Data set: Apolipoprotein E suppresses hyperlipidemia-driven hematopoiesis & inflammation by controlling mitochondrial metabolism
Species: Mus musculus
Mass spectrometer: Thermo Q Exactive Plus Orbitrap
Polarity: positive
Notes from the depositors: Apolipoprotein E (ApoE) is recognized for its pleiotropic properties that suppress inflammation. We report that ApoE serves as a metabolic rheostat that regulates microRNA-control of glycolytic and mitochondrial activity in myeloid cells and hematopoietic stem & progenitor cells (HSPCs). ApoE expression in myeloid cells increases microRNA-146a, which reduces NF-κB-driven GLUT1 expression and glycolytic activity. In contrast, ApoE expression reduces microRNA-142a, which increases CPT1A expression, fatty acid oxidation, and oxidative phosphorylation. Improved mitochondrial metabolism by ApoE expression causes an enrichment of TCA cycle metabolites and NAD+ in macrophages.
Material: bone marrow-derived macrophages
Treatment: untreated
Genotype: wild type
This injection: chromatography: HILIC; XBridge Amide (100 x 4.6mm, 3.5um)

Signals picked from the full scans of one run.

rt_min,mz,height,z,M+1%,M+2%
8.12,260.0439,8.5e4,-,-,-
8.12,185.0918,8.0e4,-,-,-
8.15,80.9478,7.5e5,-,-,-
8.15,121.0395,2.1e5,-,-,-
8.15,239.1494,1.6e5,-,-,-
8.15,118.2202,1.2e5,-,-,-
8.17,120.0903,1.3e6,-,-,-
8.17,119.0833,1.1e6,-,-,-
8.17,178.0860,8.9e5,1,16,-
8.17,101.0708,7.6e5,-,-,-
8.17,118.1316,6.7e5,-,-,-
8.17,257.1469,5.2e5,-,-,-
8.17,118.0394,4.6e5,-,-,-
8.17,119.0916,4.5e5,-,-,-
8.17,118.0994,3.4e5,-,-,-
8.17,82.9448,2.0e5,-,-,-
8.17,117.8207,1.8e5,-,-,-
8.17,245.1241,1.5e5,-,-,-
8.17,382.2160,1.2e5,-,-,-
8.17,263.2439,1.0e5,-,-,-
8.17,116.1069,8.9e4,-,-,-
8.20,118.0895,1.6e6,-,-,-
8.20,118.0930,4.1e5,-,-,-
8.20,124.0868,3.6e5,-,-,-
8.20,121.9743,2.3e5,-,-,-
8.20,97.0760,1.4e5,-,-,-
8.20,118.3531,1.4e5,-,-,-
8.20,69.0447,1.4e5,-,-,-
8.20,294.1724,1.1e5,-,-,-
8.23,328.1384,1.2e6,1,18,-
8.23,104.9922,7.7e5,-,-,-
8.23,118.0411,4.7e5,-,-,-
8.23,148.1137,3.2e5,-,-,-
8.23,687.2110,1.9e5,-,-,-
8.23,118.0509,1.8e5,-,-,-
8.23,279.1910,1.4e5,-,-,-
8.23,248.1697,1.2e5,-,-,-
8.23,117.0740,9.9e4,-,-,-
8.23,200.1644,7.0e4,-,-,-
8.26,221.1856,1.0e6,-,-,-
